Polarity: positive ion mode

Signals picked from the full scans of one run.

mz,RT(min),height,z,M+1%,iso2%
158.965,17.24,2.6e1,-,-,-
572.514,17.24,1.8e1,-,-,-
525.500,17.24,1.6e1,-,-,-
130.158,17.24,1.1e1,-,-,-
550.526,17.25,3.5e1,-,-,-
603.570,17.25,3.0e1,-,-,-
627.570,17.25,2.8e1,-,-,-
265.965,17.25,2.7e1,-,-,-
583.605,17.26,2.1e1,-,-,-
507.472,17.26,1.3e1,-,-,-
556.477,17.26,1.3e1,-,-,-
452.403,17.26,8.1e0,-,-,-
595.595,17.27,3.2e1,-,-,-
540.552,17.28,3.4e1,-,-,-
546.497,17.28,2.0e1,-,-,-
557.490,17.28,1.8e1,-,-,-
646.613,17.28,3.6e1,-,-,-
443.339,17.28,3.5e1,-,-,-
614.534,17.28,3.1e1,-,-,-
549.521,17.28,2.6e1,-,-,-
690.694,17.29,3.0e1,-,-,-
413.265,17.29,2.7e1,-,-,-
520.498,17.29,1.6e1,-,-,-
526.540,17.30,2.7e1,-,-,-
103.957,17.30,2.1e1,-,-,-
670.630,17.30,1.9e1,-,-,-
639.677,17.30,1.2e1,-,-,-
745.630,17.30,1.1e1,-,-,-
614.560,17.31,2.9e1,-,-,-
560.508,17.31,2.8e1,-,-,-
684.669,17.31,1.8e1,-,-,-
638.649,17.32,3.3e1,-,-,-
487.366,17.32,3.1e1,-,-,-
586.524,17.32,1.9e1,-,-,-
621.446,17.32,1.6e1,-,-,-
554.558,17.33,3.5e1,-,-,-
537.502,17.33,2.6e1,-,-,-
129.991,17.33,2.3e1,-,-,-
616.587,17.34,3.3e1,-,-,-
548.520,17.34,3.1e1,-,-,-
663.480,17.34,1.8e1,-,-,-
112.090,17.34,1.7e1,-,-,-
301.147,17.34,1.1e1,-,-,-
510.495,17.34,2.9e1,-,-,-
567.576,17.35,2.6e1,-,-,-
102.092,17.35,1.8e1,-,-,-
597.615,17.35,1.8e1,-,-,-
359.249,17.35,1.7e1,-,-,-
583.594,17.35,1.7e1,-,-,-
671.597,17.35,1.5e1,-,-,-
609.607,17.36,3.5e1,-,-,-
534.499,17.36,2.3e1,-,-,-
521.502,17.36,1.9e1,-,-,-
605.579,17.37,3.1e1,-,-,-
531.383,17.37,2.9e1,-,-,-
672.642,17.37,2.7e1,-,-,-
611.644,17.37,1.7e1,-,-,-
523.502,17.37,1.7e1,-,-,-
481.456,17.37,5.1e0,-,-,-
633.602,17.38,3.0e1,-,-,-
690.669,17.38,2.8e1,-,-,-
702.676,17.38,2.2e1,-,-,-
528.561,17.39,1.4e1,-,-,-
766.705,17.39,1.3e1,-,-,-
326.884,17.39,1.2e1,-,-,-
579.571,17.39,3.5e1,-,-,-
718.691,17.39,2.9e1,-,-,-
593.576,17.39,2.9e1,-,-,-
250.179,17.39,1.6e1,-,-,-
589.540,17.40,2.8e1,-,-,-
645.619,17.40,2.5e1,-,-,-
124.088,17.40,1.4e1,-,-,-
507.459,17.40,1.1e1,-,-,-
355.293,17.41,1.8e1,-,-,-
149.929,17.41,1.2e1,-,-,-
173.073,17.41,9.1e0,-,-,-
709.781,17.41,8.1e0,-,-,-
449.390,17.41,6.1e0,-,-,-
704.703,17.42,2.6e1,-,-,-
522.507,17.42,2.3e1,-,-,-
570.595,17.42,2.2e1,-,-,-
649.637,17.42,2.0e1,-,-,-
640.669,17.42,1.3e1,-,-,-
555.456,17.42,1.1e1,-,-,-
571.590,17.42,1.0e1,-,-,-
103.132,17.42,6.1e0,-,-,-
568.561,17.43,3.4e1,-,-,-
559.490,17.43,2.1e1,-,-,-
514.531,17.43,1.7e1,-,-,-
482.443,17.43,1.6e1,-,-,-
712.674,17.43,1.6e1,-,-,-
571.485,17.43,1.2e1,-,-,-
526.537,17.44,2.9e1,-,-,-
413.271,17.44,2.8e1,-,-,-
158.967,17.44,2.5e1,-,-,-
546.497,17.44,2.1e1,-,-,-
129.991,17.44,1.9e1,-,-,-
519.457,17.44,1.3e1,-,-,-
190.902,17.44,6.1e0,-,-,-
456.456,17.44,6.1e0,-,-,-
510.503,17.45,2.6e1,-,-,-
715.632,17.45,1.2e1,-,-,-
529.553,17.45,5.9e0,-,-,-
555.446,17.45,9.0e0,-,-,-
492.459,17.46,1.0e1,-,-,-
505.469,17.46,1.0e1,-,-,-
660.638,17.47,3.4e1,-,-,-
265.971,17.47,2.9e1,-,-,-
563.533,17.47,2.6e1,-,-,-
537.517,17.47,2.2e1,-,-,-
521.484,17.47,2.1e1,-,-,-
751.536,17.47,1.1e1,-,-,-
556.484,17.47,9.4e0,-,-,-
645.608,17.48,2.9e1,-,-,-
579.544,17.48,2.7e1,-,-,-
531.414,17.48,2.0e1,-,-,-
487.369,17.48,1.9e1,-,-,-
751.521,17.48,9.1e0,-,-,-
771.675,17.48,8.1e0,-,-,-
243.118,17.48,6.1e0,-,-,-
589.546,17.49,2.3e1,-,-,-
597.620,17.49,2.0e1,-,-,-
339.353,17.49,1.7e1,-,-,-
750.685,17.49,1.3e1,-,-,-
259.146,17.49,9.1e0,-,-,-
621.601,17.50,3.0e1,-,-,-
595.599,17.50,2.7e1,-,-,-
520.473,17.50,1.7e1,-,-,-
746.719,17.50,1.3e1,-,-,-
721.717,17.50,1.3e1,-,-,-
506.457,17.50,1.1e1,-,-,-
565.555,17.50,3.0e1,-,-,-
617.582,17.50,2.7e1,-,-,-
545.479,17.50,1.4e1,-,-,-
384.346,17.50,8.1e0,-,-,-
550.531,17.51,3.3e1,-,-,-
631.583,17.51,2.6e1,-,-,-
695.683,17.51,2.4e1,-,-,-
570.501,17.51,2.4e1,-,-,-
598.527,17.51,2.2e1,-,-,-
102.093,17.51,1.5e1,-,-,-
665.642,17.52,3.2e1,-,-,-
171.150,17.52,8.3e0,-,-,-
481.468,17.52,7.1e0,-,-,-
579.572,17.53,3.5e1,-,-,-
624.644,17.53,3.4e1,-,-,-
536.526,17.53,3.1e1,-,-,-
575.530,17.53,2.1e1,-,-,-
129.987,17.53,1.9e1,-,-,-
102.088,17.53,1.5e1,-,-,-
784.736,17.53,8.1e0,-,-,-
581.574,17.54,3.1e1,-,-,-
675.646,17.54,1.4e1,-,-,-
136.020,17.54,8.1e0,-,-,-
588.545,17.55,3.1e1,-,-,-
661.636,17.55,2.1e1,-,-,-
229.138,17.55,1.3e1,-,-,-
519.463,17.55,1.2e1,-,-,-
538.542,17.56,3.3e1,-,-,-
540.543,17.56,3.2e1,-,-,-
686.655,17.56,2.8e1,-,-,-
551.532,17.56,2.4e1,-,-,-
710.684,17.56,2.1e1,-,-,-
542.559,17.56,1.5e1,-,-,-
598.632,17.56,1.1e1,-,-,-
597.495,17.56,1.0e1,-,-,-
157.082,17.56,8.1e0,-,-,-
524.525,17.56,3.3e1,-,-,-
734.719,17.56,8.1e0,-,-,-
443.336,17.57,1.6e1,-,-,-
657.595,17.57,1.5e1,-,-,-
720.727,17.57,1.2e1,-,-,-
663.469,17.57,1.1e1,-,-,-
236.977,17.57,9.1e0,-,-,-
540.554,17.58,2.7e1,-,-,-
633.624,17.58,2.5e1,-,-,-
659.583,17.58,2.0e1,-,-,-
745.676,17.58,1.3e1,-,-,-
692.626,17.59,2.4e1,-,-,-
326.885,17.59,2.2e1,-,-,-
701.674,17.59,1.6e1,-,-,-
527.429,17.60,7.1e0,-,-,-
603.559,17.61,2.8e1,-,-,-
534.495,17.61,2.3e1,-,-,-
726.685,17.61,1.2e1,-,-,-
674.643,17.61,2.9e1,-,-,-
698.659,17.61,2.0e1,-,-,-
145.984,17.62,2.5e1,-,-,-
401.940,17.62,2.3e1,-,-,-
487.359,17.62,1.5e1,-,-,-
598.513,17.62,1.1e1,-,-,-
579.558,17.63,3.6e1,-,-,-
522.509,17.63,2.2e1,-,-,-
656.609,17.63,1.9e1,-,-,-
575.402,17.63,1.0e1,-,-,-
1106.669,17.63,8.1e0,-,-,-
634.892,17.64,3.3e1,-,-,-
217.106,17.64,2.5e1,-,-,-
565.541,17.64,2.2e1,-,-,-
1006.744,17.64,1.8e1,-,-,-
